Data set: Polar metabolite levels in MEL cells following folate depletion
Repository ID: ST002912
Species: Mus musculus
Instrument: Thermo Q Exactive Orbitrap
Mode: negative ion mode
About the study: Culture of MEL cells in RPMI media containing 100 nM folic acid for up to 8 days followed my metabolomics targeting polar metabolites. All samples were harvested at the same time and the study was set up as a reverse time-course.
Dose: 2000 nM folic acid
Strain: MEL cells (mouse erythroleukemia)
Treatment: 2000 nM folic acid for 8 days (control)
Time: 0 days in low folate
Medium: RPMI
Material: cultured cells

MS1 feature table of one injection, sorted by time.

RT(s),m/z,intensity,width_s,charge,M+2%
209,183.067,4.6e4,22,-,-
209,88.049,3.7e4,22,-,-
209,125.025,2.9e4,9,-,-
211,145.051,1.5e5,31,-,-
211,392.122,7.8e4,37,-,-
211,321.114,3.9e4,23,-,-
211,153.067,3.2e4,60,-,-
211,169.000,3.0e4,15,-,-
211,208.066,2.9e4,21,-,-
211,210.114,2.6e4,67,-,-
212,231.136,7.6e4,40,-,-
212,134.865,4.6e4,61,-,-
212,124.992,3.6e4,12,-,-
214,125.901,9.8e4,34,-,-
214,227.068,6.3e4,18,-,-
214,148.052,3.3e4,45,-,-
214,323.170,2.9e4,19,-,-
214,251.130,2.6e4,22,-,-
215,255.089,1.8e5,22,1,-
215,281.090,1.1e5,16,-,-
215,290.064,5.2e4,15,-,-
215,250.146,4.5e4,105,-,-
215,263.045,2.9e4,10,-,-
217,98.025,2.4e5,25,-,-
217,144.067,5.0e4,47,-,-
217,275.169,4.0e4,23,-,-
217,255.125,3.4e4,79,-,-
217,212.021,3.3e4,20,-,-
217,203.020,2.9e4,19,-,-
217,214.011,2.6e4,15,-,-
217,110.036,2.4e4,9,-,-
218,137.036,4.3e5,22,-,-
218,198.955,1.7e5,212,-,-
218,244.048,3.5e4,20,-,-
218,135.057,3.0e4,37,-,-
218,82.030,2.8e4,26,-,-
218,154.038,2.7e4,19,-,-
218,700.535,2.5e4,12,-,-
218,470.256,2.4e4,10,-,-
220,298.915,1.0e5,117,-,-
220,150.056,1.0e5,19,-,-
220,138.056,4.8e4,28,-,-
220,169.018,4.7e4,13,-,-
220,173.046,3.6e4,23,-,-
220,280.237,2.8e4,63,-,-
220,181.088,2.7e4,31,-,-
220,263.166,2.6e4,15,-,-
220,167.837,2.4e4,15,-,-
221,213.012,1.9e5,29,-,-
221,143.035,5.3e4,51,-,-
221,764.524,3.2e4,29,-,-
221,139.052,2.7e4,9,-,-
221,148.953,2.5e4,18,-,-
221,213.114,2.4e4,23,-,-
221,204.034,2.3e4,9,-,-
223,208.935,3.1e4,127,-,-
223,138.039,2.7e4,16,-,-
224,127.040,4.9e4,31,-,-
224,177.023,4.8e4,19,-,-
224,381.233,2.8e4,40,-,-
224,126.020,2.8e4,94,-,-
224,198.151,2.7e4,26,-,-
224,180.016,2.3e4,19,-,-
226,159.067,1.9e5,18,-,-
226,272.884,7.3e4,101,-,-
227,85.030,5.0e5,37,-,-
227,169.124,3.2e4,48,-,-
227,174.078,3.0e4,29,-,-
227,345.048,2.4e4,9,-,-
228,173.958,1.8e5,6,-,-
228,194.940,1.7e5,6,-,-
228,154.948,1.7e5,6,-,-
228,132.057,1.2e5,6,-,-
228,174.955,1.2e5,6,-,-
228,191.083,6.1e4,26,-,-
228,251.104,4.7e4,32,-,-
228,118.041,4.4e4,15,-,-
228,150.068,4.4e4,44,-,-
228,82.041,4.3e4,48,-,-
228,146.966,4.2e4,89,-,-
228,136.052,4.0e4,22,-,-
228,92.026,3.6e4,9,-,-
228,130.041,3.5e4,23,-,-
228,313.240,2.9e4,44,-,-
228,105.046,2.7e4,25,-,-
228,313.079,2.6e4,19,-,-
228,110.036,2.4e4,6,-,-
230,133.992,1.3e5,18,-,-
230,125.900,8.5e4,13,-,-
230,162.078,7.0e4,12,-,-
230,213.514,5.5e4,35,-,-
230,144.111,2.7e4,72,-,-
230,313.175,2.6e4,23,-,-
231,135.971,3.7e5,134,-,-
231,289.094,3.7e4,37,-,-
231,170.102,3.4e4,147,-,-
231,267.146,3.0e4,40,-,-
231,257.140,2.9e4,15,-,-
231,137.967,2.5e4,9,-,-
233,192.034,2.3e5,40,-,-
233,128.045,2.7e4,19,-,-
233,139.077,2.5e4,22,-,-
233,185.112,2.4e4,9,-,-
233,219.941,2.4e4,9,-,-
234,320.897,7.3e4,104,-,-
234,272.126,6.2e4,38,-,-
234,111.045,2.8e4,10,-,-
234,95.006,2.5e4,12,-,-
236,258.922,1.5e5,188,-,-
236,85.005,8.2e4,204,-,-
236,321.212,5.6e4,147,-,-
237,185.010,1.1e5,19,-,-
237,297.918,3.6e4,101,-,-
237,244.906,3.5e4,91,-,-
237,302.929,2.9e4,15,-,-
237,873.677,2.6e4,29,-,-
239,133.015,6.0e4,60,-,-
239,278.116,4.9e4,45,-,-
239,381.375,4.5e4,191,-,-
239,275.167,4.2e4,34,-,-
239,162.024,3.7e4,28,-,-
239,154.051,3.2e4,41,-,-
239,355.200,3.2e4,13,-,-
239,141.056,2.8e4,22,-,-
240,310.903,2.0e5,6,-,-
240,173.958,1.4e5,6,-,-
240,154.948,1.2e5,6,-,-
240,252.088,1.2e5,29,-,-
240,194.941,1.0e5,6,-,-
240,125.900,8.4e4,12,-,-
240,162.961,4.8e4,105,-,-
240,225.078,2.7e4,19,-,-
242,204.067,1.0e5,21,-,-
242,309.281,3.0e4,94,-,-
242,235.135,3.0e4,121,-,-
242,110.036,2.8e4,10,-,-
243,220.937,8.1e4,185,-,-
243,114.056,5.0e4,140,-,-
243,139.052,2.8e4,10,-,-
243,148.953,2.8e4,26,-,-
243,127.004,2.7e4,25,-,-
245,96.009,3.6e4,98,-,-
246,245.031,1.1e5,19,-,-
246,339.328,3.9e4,162,-,-
246,192.912,2.7e4,20,-,-
246,136.992,2.6e4,15,-,-
248,115.040,3.7e5,22,1,-
248,134.974,5.1e4,67,-,-
248,129.015,3.8e4,12,-,-
248,200.174,3.7e4,134,-,-
248,225.089,2.7e4,29,-,-
249,132.013,5.2e5,6,-,-
249,130.932,4.0e5,42,-,-
249,256.095,6.2e4,16,-,-
249,261.150,4.5e4,202,-,-
249,129.025,4.3e4,19,-,-
249,227.166,3.6e4,56,-,-
249,172.099,3.3e4,67,-,-
249,123.009,2.8e4,23,-,-
249,238.010,2.6e4,18,-,-
249,278.185,2.6e4,20,-,-
249,202.092,2.3e4,15,-,-
250,96.978,4.7e5,179,-,-
250,249.064,7.3e4,13,-,-
250,276.932,7.0e4,158,-,-
250,212.003,3.8e4,16,-,-
250,310.177,3.0e4,29,-,-
250,298.248,3.0e4,10,-,-
252,175.025,1.4e5,62,-,-
252,105.936,1.3e5,175,-,-
252,217.120,1.2e5,42,-,-
252,206.951,4.4e4,89,-,-
252,220.179,3.2e4,117,-,-
252,381.205,2.8e4,21,-,-
252,194.083,2.3e4,15,-,-
253,115.040,3.6e5,15,-,-
253,187.109,2.1e5,42,-,-
253,125.900,1.0e5,19,-,-
253,103.040,9.2e4,35,-,-
253,462.193,5.9e4,67,-,-
253,179.036,4.2e4,31,-,-
253,348.030,2.9e4,23,-,-
253,140.966,2.7e4,20,-,-
255,220.029,3.4e4,29,-,-
255,112.052,2.7e4,9,-,-
255,150.043,2.7e4,13,-,-
255,92.026,2.7e4,20,-,-
255,205.868,2.5e4,19,-,-
255,159.030,2.4e4,13,-,-
256,265.036,5.1e4,16,-,-
256,152.535,4.6e4,55,-,-
256,129.025,4.2e4,7,-,-
256,95.006,3.9e4,115,-,-
256,150.002,3.3e4,34,-,-
256,177.093,3.1e4,54,-,-
256,250.154,2.3e4,25,-,-
258,189.035,3.4e5,35,-,-
258,259.921,3.4e4,32,-,-
258,260.930,2.9e4,32,-,-
258,226.997,2.8e4,18,-,-
